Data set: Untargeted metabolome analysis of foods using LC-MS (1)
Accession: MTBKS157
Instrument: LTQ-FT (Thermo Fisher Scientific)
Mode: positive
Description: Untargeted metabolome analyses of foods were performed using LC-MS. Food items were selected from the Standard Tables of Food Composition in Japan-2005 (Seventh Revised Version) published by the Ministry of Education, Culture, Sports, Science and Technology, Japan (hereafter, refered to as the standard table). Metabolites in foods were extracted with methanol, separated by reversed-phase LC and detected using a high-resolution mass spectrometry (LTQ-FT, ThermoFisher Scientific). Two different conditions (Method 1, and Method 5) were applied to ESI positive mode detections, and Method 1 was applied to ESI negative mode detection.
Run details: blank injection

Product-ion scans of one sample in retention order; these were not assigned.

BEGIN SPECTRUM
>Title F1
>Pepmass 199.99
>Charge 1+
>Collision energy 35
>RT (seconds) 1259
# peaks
181.86=82
172.67=352
158.98=999
87.05=252
END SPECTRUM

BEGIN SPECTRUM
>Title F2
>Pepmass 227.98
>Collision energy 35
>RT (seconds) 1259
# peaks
209.47=49
192.01=47
187.00=999
136.88=86
83.26=28
END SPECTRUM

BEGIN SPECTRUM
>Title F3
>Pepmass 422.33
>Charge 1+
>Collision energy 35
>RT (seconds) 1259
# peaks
411.33=999
391.40=478
390.78=402
381.00=450
370.92=274
END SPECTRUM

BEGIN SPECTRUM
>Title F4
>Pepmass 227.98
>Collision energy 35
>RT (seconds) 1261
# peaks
211.15=20
208.04=42
206.98=51
200.05=28
186.91=999
144.95=26
END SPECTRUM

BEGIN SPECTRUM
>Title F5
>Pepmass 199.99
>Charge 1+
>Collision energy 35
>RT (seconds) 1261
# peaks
181.35=155
169.88=132
158.86=999
153.54=57
98.14=64
95.83=58
END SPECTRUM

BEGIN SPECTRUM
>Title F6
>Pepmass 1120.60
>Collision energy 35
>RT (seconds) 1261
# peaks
1085.98=999
END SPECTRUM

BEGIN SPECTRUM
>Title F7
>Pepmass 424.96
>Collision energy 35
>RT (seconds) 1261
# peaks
410.39=434
409.46=905
406.70=767
402.12=732
397.46=626
378.51=999
376.18=606
338.29=329
322.08=362
312.03=690
END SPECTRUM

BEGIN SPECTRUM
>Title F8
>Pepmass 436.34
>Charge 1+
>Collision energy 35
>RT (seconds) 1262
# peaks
412.83=123
395.66=63
394.81=99
391.10=999
278.35=129
261.10=74
260.45=44
164.10=50
END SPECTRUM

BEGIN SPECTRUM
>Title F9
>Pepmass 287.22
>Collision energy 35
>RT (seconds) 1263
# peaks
270.17=379
269.12=83
243.25=999
240.62=263
225.14=310
199.36=162
162.69=173
154.12=405
130.00=271
END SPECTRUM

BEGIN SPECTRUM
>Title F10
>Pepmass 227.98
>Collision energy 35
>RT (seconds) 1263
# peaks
186.85=999
157.99=145
134.92=86
87.37=168
END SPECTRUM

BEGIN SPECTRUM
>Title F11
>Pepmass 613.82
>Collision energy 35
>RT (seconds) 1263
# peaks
572.97=999
239.35=652
END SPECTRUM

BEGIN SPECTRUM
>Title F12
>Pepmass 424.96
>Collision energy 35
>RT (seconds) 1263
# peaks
384.20=999
379.00=474
365.96=312
349.20=863
END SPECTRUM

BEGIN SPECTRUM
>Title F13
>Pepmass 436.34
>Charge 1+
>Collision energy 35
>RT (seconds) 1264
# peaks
434.74=41
417.85=76
391.74=141
391.01=999
260.51=33
END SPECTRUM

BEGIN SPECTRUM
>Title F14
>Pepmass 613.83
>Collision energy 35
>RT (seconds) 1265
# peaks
602.80=445
549.34=999
320.31=196
END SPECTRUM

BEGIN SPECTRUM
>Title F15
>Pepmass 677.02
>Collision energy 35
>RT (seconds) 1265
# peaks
213.72=999
END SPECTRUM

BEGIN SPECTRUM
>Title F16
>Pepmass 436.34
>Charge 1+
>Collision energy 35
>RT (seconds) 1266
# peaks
436.10=110
412.05=33
404.64=27
399.22=54
396.06=45
394.65=47
391.08=999
390.08=106
382.27=119
278.68=31
END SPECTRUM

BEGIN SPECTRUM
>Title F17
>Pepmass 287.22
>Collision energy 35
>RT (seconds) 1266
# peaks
287.17=288
269.15=999
258.98=218
246.00=243
161.01=887
129.00=317
98.16=441
END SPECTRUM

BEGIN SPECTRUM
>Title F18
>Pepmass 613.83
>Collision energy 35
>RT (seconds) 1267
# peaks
607.12=999
573.75=939
END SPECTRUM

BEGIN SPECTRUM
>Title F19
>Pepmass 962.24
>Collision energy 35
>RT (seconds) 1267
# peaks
870.31=999
END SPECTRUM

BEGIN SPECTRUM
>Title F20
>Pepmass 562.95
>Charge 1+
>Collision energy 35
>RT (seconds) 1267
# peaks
547.35=999
END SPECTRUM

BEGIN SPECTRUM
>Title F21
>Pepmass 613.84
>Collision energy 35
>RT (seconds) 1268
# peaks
583.69=141
486.72=999
END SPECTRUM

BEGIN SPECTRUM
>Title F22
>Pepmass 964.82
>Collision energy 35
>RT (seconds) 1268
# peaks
774.40=999
END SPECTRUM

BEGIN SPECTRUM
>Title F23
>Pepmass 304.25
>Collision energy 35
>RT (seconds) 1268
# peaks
288.05=222
287.18=617
286.39=486
280.68=845
263.91=999
263.03=919
END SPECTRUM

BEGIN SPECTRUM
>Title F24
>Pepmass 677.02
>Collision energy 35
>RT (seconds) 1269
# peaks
637.95=999
366.94=458
END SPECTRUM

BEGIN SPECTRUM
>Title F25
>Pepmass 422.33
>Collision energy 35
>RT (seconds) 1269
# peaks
405.35=627
391.46=180
390.80=297
279.09=999
272.49=212
254.24=259
END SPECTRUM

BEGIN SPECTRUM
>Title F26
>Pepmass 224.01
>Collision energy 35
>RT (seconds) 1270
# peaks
208.06=80
207.01=928
206.04=124
204.09=48
182.99=999
182.04=55
165.03=66
END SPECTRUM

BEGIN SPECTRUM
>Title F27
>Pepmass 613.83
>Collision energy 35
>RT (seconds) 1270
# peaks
522.87=999
END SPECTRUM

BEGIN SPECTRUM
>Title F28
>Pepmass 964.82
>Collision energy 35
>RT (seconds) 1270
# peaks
689.31=530
662.61=999
END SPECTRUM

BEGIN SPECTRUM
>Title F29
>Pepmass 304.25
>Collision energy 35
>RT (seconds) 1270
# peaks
286.84=999
276.12=240
263.93=92
257.79=142
241.45=179
105.70=728
END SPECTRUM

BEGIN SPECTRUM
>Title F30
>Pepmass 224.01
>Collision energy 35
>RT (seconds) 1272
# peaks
209.84=218
208.44=127
207.06=999
205.95=192
204.09=400
200.76=72
195.76=118
192.92=88
182.91=888
118.60=321
END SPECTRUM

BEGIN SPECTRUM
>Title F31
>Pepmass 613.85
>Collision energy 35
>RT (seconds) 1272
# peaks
578.74=428
543.89=999
171.57=227
162.66=525
END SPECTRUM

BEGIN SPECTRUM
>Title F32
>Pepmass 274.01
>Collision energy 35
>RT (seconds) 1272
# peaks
257.06=422
256.23=921
244.82=999
232.94=550
210.85=232
184.02=350
178.96=147
END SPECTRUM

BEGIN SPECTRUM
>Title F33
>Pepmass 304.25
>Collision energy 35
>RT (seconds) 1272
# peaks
292.85=256
286.92=999
285.89=180
280.92=79
263.87=410
262.86=285
245.91=264
136.19=263
END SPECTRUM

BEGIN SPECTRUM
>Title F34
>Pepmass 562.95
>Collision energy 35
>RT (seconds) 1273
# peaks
523.98=994
516.38=999
END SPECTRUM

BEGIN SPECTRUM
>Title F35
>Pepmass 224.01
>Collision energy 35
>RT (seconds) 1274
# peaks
207.08=380
206.11=155
204.19=347
182.81=999
END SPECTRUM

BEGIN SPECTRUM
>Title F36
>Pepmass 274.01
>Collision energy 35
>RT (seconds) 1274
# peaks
256.24=620
255.59=696
250.84=750
247.11=340
216.77=848
211.06=310
202.95=310
180.03=999
106.86=880
END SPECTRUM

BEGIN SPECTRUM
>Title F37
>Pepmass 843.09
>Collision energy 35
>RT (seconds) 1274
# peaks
495.95=999
372.90=902
END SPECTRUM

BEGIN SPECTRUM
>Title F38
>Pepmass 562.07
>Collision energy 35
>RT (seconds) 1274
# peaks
543.53=999
520.21=906
END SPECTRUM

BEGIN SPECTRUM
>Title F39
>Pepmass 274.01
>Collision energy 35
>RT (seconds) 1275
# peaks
257.01=147
233.08=506
228.24=999
END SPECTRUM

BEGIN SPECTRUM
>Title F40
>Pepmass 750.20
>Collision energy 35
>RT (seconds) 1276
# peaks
728.03=581
468.01=517
279.15=999
END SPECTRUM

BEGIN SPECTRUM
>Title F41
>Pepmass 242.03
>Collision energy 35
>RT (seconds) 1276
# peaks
224.36=763
201.06=999
163.71=185
END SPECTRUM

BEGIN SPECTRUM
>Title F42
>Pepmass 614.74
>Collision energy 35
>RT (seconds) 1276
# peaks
455.81=221
283.34=453
182.60=202
161.41=999
END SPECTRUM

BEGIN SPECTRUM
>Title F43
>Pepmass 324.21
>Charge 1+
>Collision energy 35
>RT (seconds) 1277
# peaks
268.22=999
END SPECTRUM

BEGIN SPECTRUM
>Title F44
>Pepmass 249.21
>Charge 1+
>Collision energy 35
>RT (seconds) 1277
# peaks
221.09=270
172.99=999
160.79=92
137.12=235
122.82=119
114.91=798
113.76=174
101.06=74
END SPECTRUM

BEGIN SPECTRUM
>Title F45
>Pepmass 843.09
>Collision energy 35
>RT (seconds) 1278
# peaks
781.20=999
END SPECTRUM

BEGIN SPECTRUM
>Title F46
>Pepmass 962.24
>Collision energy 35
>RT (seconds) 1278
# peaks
441.37=999
END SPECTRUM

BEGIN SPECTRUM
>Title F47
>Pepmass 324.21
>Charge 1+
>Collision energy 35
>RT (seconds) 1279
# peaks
268.16=999
END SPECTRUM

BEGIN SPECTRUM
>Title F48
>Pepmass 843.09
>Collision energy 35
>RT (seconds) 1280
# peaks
825.21=999
594.01=183
391.32=151
END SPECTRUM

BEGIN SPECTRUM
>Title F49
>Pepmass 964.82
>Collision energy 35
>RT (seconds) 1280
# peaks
427.43=999
END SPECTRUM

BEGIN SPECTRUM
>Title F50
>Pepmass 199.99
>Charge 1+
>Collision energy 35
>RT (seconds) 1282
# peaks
183.10=61
182.10=26
158.92=999
115.92=29
83.01=20
81.06=20
END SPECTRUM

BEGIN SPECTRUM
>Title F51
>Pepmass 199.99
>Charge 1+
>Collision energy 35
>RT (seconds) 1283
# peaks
164.23=28
158.97=999
124.24=61
114.90=38
110.23=21
86.03=26
83.87=34
80.95=32
END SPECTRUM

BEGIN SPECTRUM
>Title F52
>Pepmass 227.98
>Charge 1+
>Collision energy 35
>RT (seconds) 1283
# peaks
218.81=57
210.02=70
209.23=94
204.58=20
203.59=69
189.78=47
186.95=999
183.03=47
155.04=20
END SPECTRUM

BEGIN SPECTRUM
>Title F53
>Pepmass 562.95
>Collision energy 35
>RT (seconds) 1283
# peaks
542.53=999
525.85=546
517.07=129
END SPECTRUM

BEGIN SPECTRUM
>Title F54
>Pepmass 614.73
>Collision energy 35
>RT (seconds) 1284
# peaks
590.54=999
END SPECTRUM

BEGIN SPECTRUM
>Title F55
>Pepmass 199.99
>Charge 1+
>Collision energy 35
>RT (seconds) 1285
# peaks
181.99=62
176.93=38
158.92=999
98.02=35
94.01=22
END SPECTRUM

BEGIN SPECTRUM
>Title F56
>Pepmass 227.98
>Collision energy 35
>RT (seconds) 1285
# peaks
209.32=34
189.85=24
186.90=999
109.18=40
END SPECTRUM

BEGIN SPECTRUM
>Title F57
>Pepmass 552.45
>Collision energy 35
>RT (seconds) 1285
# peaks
521.04=999
END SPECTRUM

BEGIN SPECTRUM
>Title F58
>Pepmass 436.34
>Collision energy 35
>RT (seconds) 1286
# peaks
425.16=85
421.27=61
417.79=48
400.89=23
391.04=999
END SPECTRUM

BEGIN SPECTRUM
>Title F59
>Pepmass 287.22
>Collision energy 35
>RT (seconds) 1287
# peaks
270.46=164
269.04=217
266.15=430
256.05=239
224.96=999
203.02=299
199.22=620
124.96=136
END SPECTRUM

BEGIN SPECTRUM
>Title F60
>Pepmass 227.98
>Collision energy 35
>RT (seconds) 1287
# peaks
209.42=21
191.30=22
186.87=999
116.12=77
END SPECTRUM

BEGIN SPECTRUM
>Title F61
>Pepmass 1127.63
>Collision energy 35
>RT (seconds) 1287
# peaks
1074.70=432
1035.71=999
END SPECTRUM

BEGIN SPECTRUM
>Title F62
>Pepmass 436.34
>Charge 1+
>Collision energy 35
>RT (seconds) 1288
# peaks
426.36=175
391.10=999
389.78=85
259.47=79
129.49=55
END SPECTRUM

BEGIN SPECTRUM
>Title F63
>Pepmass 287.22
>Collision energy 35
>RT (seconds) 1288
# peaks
245.83=999
240.93=757
END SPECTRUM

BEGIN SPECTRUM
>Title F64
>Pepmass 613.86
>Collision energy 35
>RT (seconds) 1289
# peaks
579.78=135
574.09=999
518.42=149
356.29=323
END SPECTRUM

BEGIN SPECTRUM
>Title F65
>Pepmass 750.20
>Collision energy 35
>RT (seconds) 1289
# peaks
410.18=999
END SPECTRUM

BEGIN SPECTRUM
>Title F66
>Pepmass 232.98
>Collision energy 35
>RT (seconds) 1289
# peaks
217.92=111
209.88=96
191.89=999
174.91=42
171.24=29
140.99=25
55.65=30
END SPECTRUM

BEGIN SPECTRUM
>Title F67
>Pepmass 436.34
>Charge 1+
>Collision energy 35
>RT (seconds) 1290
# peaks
422.28=37
418.89=28
391.03=999
324.11=66
END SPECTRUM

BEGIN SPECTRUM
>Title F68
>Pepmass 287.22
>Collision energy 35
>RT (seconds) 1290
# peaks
269.27=270
266.65=999
263.95=280
259.34=440
255.94=601
225.22=498
198.98=377
124.79=170
END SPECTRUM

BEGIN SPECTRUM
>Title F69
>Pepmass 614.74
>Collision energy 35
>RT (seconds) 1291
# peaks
593.77=999
END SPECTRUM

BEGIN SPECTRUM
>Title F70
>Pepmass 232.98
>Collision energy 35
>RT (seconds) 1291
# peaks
217.80=192
215.10=123
209.76=228
194.75=124
191.88=999
176.79=45
END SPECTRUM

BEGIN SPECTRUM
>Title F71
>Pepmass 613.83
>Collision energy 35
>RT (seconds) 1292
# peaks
593.61=999
END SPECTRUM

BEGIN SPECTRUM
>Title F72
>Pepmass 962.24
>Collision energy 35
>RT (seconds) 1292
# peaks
572.89=914
259.07=999
END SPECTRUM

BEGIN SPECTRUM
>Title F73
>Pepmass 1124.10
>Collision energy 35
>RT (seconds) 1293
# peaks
1098.91=999
818.59=538
763.34=774
END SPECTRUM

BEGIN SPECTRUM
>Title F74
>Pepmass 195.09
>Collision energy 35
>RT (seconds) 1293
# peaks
177.83=133
176.82=37
174.84=24
150.67=101
139.15=39
138.03=999
132.97=157
121.14=68
106.90=32
89.05=27
END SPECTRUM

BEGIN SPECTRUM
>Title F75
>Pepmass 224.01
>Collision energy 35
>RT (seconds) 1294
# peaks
207.92=367
207.31=368
201.02=27
188.81=38
182.85=999
177.93=34
175.19=64
140.14=66
137.80=49
END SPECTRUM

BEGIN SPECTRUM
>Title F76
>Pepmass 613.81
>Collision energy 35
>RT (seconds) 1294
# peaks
432.99=527
356.33=320
335.87=999
224.32=243
END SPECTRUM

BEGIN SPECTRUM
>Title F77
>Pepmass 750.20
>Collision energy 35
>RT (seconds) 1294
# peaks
711.15=301
482.11=999
END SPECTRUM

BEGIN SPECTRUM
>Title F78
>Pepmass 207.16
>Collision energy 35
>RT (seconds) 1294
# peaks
188.80=252
160.98=116
150.98=899
145.01=696
132.93=999
121.13=123
88.43=44
END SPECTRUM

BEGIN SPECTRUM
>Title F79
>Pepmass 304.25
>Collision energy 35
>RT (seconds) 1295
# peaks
294.49=382
286.94=690
285.95=169
283.30=298
280.93=463
274.72=65
263.77=86
262.92=999
258.99=709
113.94=218
END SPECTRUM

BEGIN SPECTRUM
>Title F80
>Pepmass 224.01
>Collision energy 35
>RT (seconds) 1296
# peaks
207.13=344
182.97=999
162.31=73
END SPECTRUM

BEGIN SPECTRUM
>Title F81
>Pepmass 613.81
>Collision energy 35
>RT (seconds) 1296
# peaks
604.12=999
576.29=541
525.50=869
423.34=488
END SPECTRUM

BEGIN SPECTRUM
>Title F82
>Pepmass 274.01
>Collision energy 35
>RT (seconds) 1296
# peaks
203.06=999
END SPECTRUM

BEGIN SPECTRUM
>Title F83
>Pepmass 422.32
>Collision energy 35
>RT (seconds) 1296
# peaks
391.06=999
276.74=209
END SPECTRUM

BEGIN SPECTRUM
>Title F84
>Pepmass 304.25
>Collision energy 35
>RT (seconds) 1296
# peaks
286.90=999
286.16=634
277.15=44
264.07=92
262.83=35
258.84=223
207.06=183
198.92=65
119.50=103
END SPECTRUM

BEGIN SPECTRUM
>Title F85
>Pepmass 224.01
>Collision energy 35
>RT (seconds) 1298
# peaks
208.09=66
207.09=231
206.46=106
201.02=68
193.14=43
182.98=999
179.90=147
174.94=52
151.95=67
51.49=51
END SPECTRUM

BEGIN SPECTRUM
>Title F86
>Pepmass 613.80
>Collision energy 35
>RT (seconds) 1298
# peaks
613.86=977
603.41=999
597.09=611
595.41=243
480.22=335
END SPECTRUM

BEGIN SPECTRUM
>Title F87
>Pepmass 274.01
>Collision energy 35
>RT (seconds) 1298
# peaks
253.76=999
245.76=278
232.92=523
230.82=181
203.20=453
175.10=576
END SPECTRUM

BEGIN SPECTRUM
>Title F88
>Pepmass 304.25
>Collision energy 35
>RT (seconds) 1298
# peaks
289.23=180
286.80=999
286.04=122
281.96=512
262.95=925
260.24=192
259.15=256
END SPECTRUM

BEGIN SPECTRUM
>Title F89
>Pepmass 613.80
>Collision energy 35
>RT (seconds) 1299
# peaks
490.63=999
END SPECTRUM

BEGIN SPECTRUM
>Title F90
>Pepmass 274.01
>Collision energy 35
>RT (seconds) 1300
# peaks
256.19=229
232.81=789
86.07=999
END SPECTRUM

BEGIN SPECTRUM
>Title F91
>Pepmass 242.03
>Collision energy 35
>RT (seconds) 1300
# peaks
224.18=57
217.96=164
209.92=57
206.35=71
200.90=999
156.19=52
END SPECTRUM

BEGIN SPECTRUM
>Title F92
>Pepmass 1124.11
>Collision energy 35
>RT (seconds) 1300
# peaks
867.63=999
865.29=216
499.84=279
END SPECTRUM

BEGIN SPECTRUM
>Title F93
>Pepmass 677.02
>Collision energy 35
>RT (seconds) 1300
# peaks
659.32=999
640.96=224
599.78=119
583.57=213
270.42=294
END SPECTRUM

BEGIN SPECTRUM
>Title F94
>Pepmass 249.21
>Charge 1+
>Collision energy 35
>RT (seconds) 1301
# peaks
230.92=118
207.90=41
174.90=50
172.90=999
158.71=49
154.56=44
116.83=56
115.01=314
114.39=106
100.99=52
END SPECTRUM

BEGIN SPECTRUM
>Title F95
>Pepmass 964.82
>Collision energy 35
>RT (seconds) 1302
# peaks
947.56=696
787.09=999
END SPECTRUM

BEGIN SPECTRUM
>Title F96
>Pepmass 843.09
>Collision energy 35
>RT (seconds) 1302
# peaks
439.87=999
END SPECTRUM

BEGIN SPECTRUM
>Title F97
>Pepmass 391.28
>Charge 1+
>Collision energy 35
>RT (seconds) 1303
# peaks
374.82=364
280.11=938
260.72=509
210.44=151
167.99=286
166.92=999
149.15=758
END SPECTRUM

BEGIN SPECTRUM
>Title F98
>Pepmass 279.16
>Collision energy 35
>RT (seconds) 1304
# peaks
261.06=64
252.70=93
233.01=81
204.76=999
177.20=85
167.03=216
148.97=114
END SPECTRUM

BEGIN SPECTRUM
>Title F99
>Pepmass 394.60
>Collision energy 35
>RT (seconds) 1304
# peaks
384.81=246
376.38=816
366.36=139
353.94=647
352.81=999
339.10=139
279.02=572
263.14=318
256.27=310
181.79=285
END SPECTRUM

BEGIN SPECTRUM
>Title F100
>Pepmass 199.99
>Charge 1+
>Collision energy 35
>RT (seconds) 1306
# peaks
191.22=106
181.74=35
159.01=999
69.96=35
END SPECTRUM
